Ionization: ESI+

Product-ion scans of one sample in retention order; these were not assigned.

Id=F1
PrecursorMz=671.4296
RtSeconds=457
m/z (Th);I(rel)
89.0580;2
133.0858;3
177.1097;2
221.1383;2
311.2951;23
312.2982;6
660.9375;1
668.9537;8
669.4517;9
671.4278;100

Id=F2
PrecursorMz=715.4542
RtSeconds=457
m/z (Th);I(rel)
89.0598;2
133.0881;2
177.1127;2
199.1270;1
221.1493;1
311.2948;18
312.2982;3
435.3727;1
704.4570;1
704.9645;2
712.4807;1
712.9738;8
713.4748;8
715.4546;100

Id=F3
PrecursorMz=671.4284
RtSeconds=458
m/z (Th);I(rel)
89.0597;2
133.0832;2
177.1122;1
199.1257;1
221.1408;1
232.1339;1
311.2942;15
312.2968;3
660.4347;1
660.9382;1
668.4390;1
668.9499;10
669.4485;7
671.4260;100

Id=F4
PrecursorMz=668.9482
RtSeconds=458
m/z (Th);I(rel)
80.0528;5
89.0583;9
133.0918;7
177.1098;12
297.2820;10
311.2941;100
312.2977;11
660.4311;8
660.9402;11
666.4072;6
666.4326;6
667.4086;9
667.4465;9
668.9523;50

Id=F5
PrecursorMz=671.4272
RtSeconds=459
m/z (Th);I(rel)
89.0603;2
133.0850;1
144.0754;1
177.1156;1
210.1151;1
311.2951;20
312.2978;3
483.3634;1
660.4313;2
660.9395;2
668.4260;1
668.9473;9
669.4543;7
671.4265;100

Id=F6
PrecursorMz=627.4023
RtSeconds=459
m/z (Th);I(rel)
133.0864;2
177.1113;2
221.1384;1
243.1494;1
311.2953;27
312.2986;6
313.2973;1
616.4016;1
616.9161;1
624.0316;5
624.4023;2
624.9238;6
625.4286;7
627.4013;100

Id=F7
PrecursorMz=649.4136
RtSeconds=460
m/z (Th);I(rel)
89.0578;2
133.0864;2
175.1297;1
177.1122;2
311.2938;17
312.2959;4
443.3567;2
616.4146;1
638.4313;2
638.9266;2
646.4547;4
646.9328;6
647.4386;7
649.4142;100

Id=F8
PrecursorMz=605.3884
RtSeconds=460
m/z (Th);I(rel)
89.0588;2
133.0857;2
177.1151;2
210.1186;1
221.1361;1
276.1594;1
311.2929;19
312.2973;6
594.3951;3
594.9036;1
602.4363;3
602.9070;4
603.4127;4
605.3877;100

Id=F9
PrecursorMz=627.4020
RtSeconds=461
m/z (Th);I(rel)
89.0592;4
133.0923;1
177.1113;2
254.1455;1
276.1566;1
311.2939;18
312.2966;4
609.4517;2
616.4047;2
616.9134;1
624.0343;3
624.9203;5
625.4235;4
627.4006;100

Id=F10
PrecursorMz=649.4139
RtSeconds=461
m/z (Th);I(rel)
133.0891;2
161.1183;1
166.0903;2
232.1260;1
265.1659;1
311.2953;16
312.2979;3
329.2945;1
421.2408;1
638.9175;1
646.4649;6
646.9338;5
647.4401;6
649.4132;100

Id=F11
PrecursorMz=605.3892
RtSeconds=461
m/z (Th);I(rel)
89.0578;2
133.0846;2
177.1094;2
265.1660;1
311.2941;15
312.2979;5
313.2986;1
594.3954;1
594.8971;1
602.3837;1
602.4293;4
602.9071;6
603.4195;4
605.3868;100

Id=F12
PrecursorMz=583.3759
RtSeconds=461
m/z (Th);I(rel)
89.0597;4
133.0887;2
177.1137;2
221.1357;1
311.2936;18
312.2980;5
572.3861;2
572.8859;1
580.3607;1
580.8921;1
581.3934;3
581.8568;1
583.3737;100

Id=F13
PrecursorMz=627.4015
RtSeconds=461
m/z (Th);I(rel)
133.0855;2
227.1242;1
247.9440;1
311.2926;18
312.2969;5
313.2957;1
425.3535;1
483.3649;1
616.4056;2
624.0327;5
624.4218;1
624.9249;7
625.4216;5
627.4008;100

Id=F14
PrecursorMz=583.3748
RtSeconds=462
m/z (Th);I(rel)
89.0609;2
133.0855;3
177.1111;2
210.1153;1
311.2944;15
312.2993;4
565.4637;1
572.3875;1
572.8874;2
580.3862;1
580.9003;2
581.3988;2
581.8560;1
583.3756;100

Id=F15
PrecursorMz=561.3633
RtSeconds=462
m/z (Th);I(rel)
89.0575;1
133.0860;4
177.1128;3
221.1384;1
311.2956;24
312.2952;4
558.4040;5
558.8885;1
559.3512;3
559.3964;5
561.3621;100

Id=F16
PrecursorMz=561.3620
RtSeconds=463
m/z (Th);I(rel)
89.0596;3
133.0865;3
177.1130;2
188.1058;1
311.2953;12
312.3002;4
550.3621;2
550.8758;2
558.4052;2
558.8578;1
558.8868;1
559.3950;3
559.8428;1
561.3618;100

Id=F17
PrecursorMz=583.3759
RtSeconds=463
m/z (Th);I(rel)
89.0555;1
168.1091;1
219.1214;1
271.2657;1
283.1695;1
311.2942;15
312.2987;6
572.3805;3
572.8867;2
580.3867;1
580.4314;1
580.8942;3
581.4028;4
583.3753;100

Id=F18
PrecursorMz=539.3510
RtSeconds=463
m/z (Th);I(rel)
89.0596;4
95.0875;2
123.0774;2
133.0850;6
155.0976;3
177.1200;2
265.1645;2
311.2962;19
312.3005;7
536.3431;2
537.3356;2
537.3773;9
537.8330;2
539.3489;100

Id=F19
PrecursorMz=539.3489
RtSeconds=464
m/z (Th);I(rel)
85.1032;1
89.0608;2
133.0857;3
155.0986;1
177.1133;2
188.1048;1
199.1261;1
311.2940;17
312.2985;4
528.8547;1
536.3624;1
537.3774;6
537.8288;1
539.3480;100

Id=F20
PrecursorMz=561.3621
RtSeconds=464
m/z (Th);I(rel)
89.0578;1
124.0772;1
133.0818;2
177.1149;1
181.1740;1
210.1199;1
249.1396;1
311.2947;15
312.2938;5
550.8709;3
558.4009;3
558.8802;1
559.4053;4
561.3621;100

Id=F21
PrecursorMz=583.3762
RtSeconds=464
m/z (Th);I(rel)
85.1014;1
173.0983;1
184.2123;1
185.1417;1
298.1640;1
311.2959;15
312.2878;1
321.2341;1
569.3215;2
572.8970;1
580.3264;1
580.8964;3
581.4014;5
583.3760;100

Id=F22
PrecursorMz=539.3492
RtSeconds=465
m/z (Th);I(rel)
80.0536;1
89.0581;2
124.0813;1
133.0846;2
177.1127;2
199.1251;1
221.1382;1
311.2953;17
312.3001;2
423.3651;1
528.3572;1
536.8618;1
537.3780;10
539.3495;100

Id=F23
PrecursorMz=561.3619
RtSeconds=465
m/z (Th);I(rel)
133.0859;3
177.1107;2
267.2718;2
282.2809;1
311.2951;16
312.3013;5
315.2901;2
329.2960;1
517.3336;1
550.8778;2
558.4014;2
558.8754;2
559.3862;7
561.3633;100

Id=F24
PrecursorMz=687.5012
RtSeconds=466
m/z (Th);I(rel)
117.0901;1
135.1187;1
167.1010;1
227.1281;1
287.1425;1
483.3684;1
631.4814;1
683.7615;1
684.4850;1
684.5225;3
685.4540;3
685.5566;1
685.7584;2
687.5023;100

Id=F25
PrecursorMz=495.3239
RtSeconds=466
m/z (Th);I(rel)
89.0577;5
133.0833;2
155.1006;1
177.1179;1
211.1339;1
303.2722;1
311.2940;12
312.3011;4
453.3317;6
454.3355;2
479.3682;2
493.2460;1
493.3482;15
495.3244;100

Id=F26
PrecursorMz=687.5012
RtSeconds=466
m/z (Th);I(rel)
117.0905;1
175.1347;1
186.1216;1
215.1452;2
313.2706;1
319.1839;1
353.1692;1
684.4265;1
684.4528;1
684.5356;1
685.3414;1
685.4450;4
685.4815;3
687.5030;100

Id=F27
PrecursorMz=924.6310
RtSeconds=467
m/z (Th);I(rel)
311.2938;1
312.2950;1
453.3334;1
493.3483;1
495.3555;1
639.3517;4
920.6315;2
921.6127;4
922.0063;2
922.6007;3
922.6425;2
924.6309;100

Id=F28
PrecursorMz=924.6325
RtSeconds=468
m/z (Th);I(rel)
397.3302;1
459.3228;2
496.3678;1
505.3481;1
639.3506;3
841.0417;2
920.6888;2
921.6033;3
921.7019;2
921.9976;1
922.5788;2
922.6268;2
924.6309;100

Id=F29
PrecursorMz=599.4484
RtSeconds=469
m/z (Th);I(rel)
144.0768;1
167.1088;1
197.1449;1
251.1790;1
348.1800;2
596.3958;2
596.5085;1
596.7278;1
596.9775;1
597.2903;1
597.3785;19
597.7103;16
597.8028;2
599.4500;100

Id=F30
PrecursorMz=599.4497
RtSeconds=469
m/z (Th);I(rel)
99.0466;1
173.1327;1
177.1166;1
251.1738;1
380.2830;1
393.3542;1
427.3606;1
553.3677;1
565.4118;1
596.4117;1
596.4637;1
597.3829;14
597.7064;10
599.4503;100
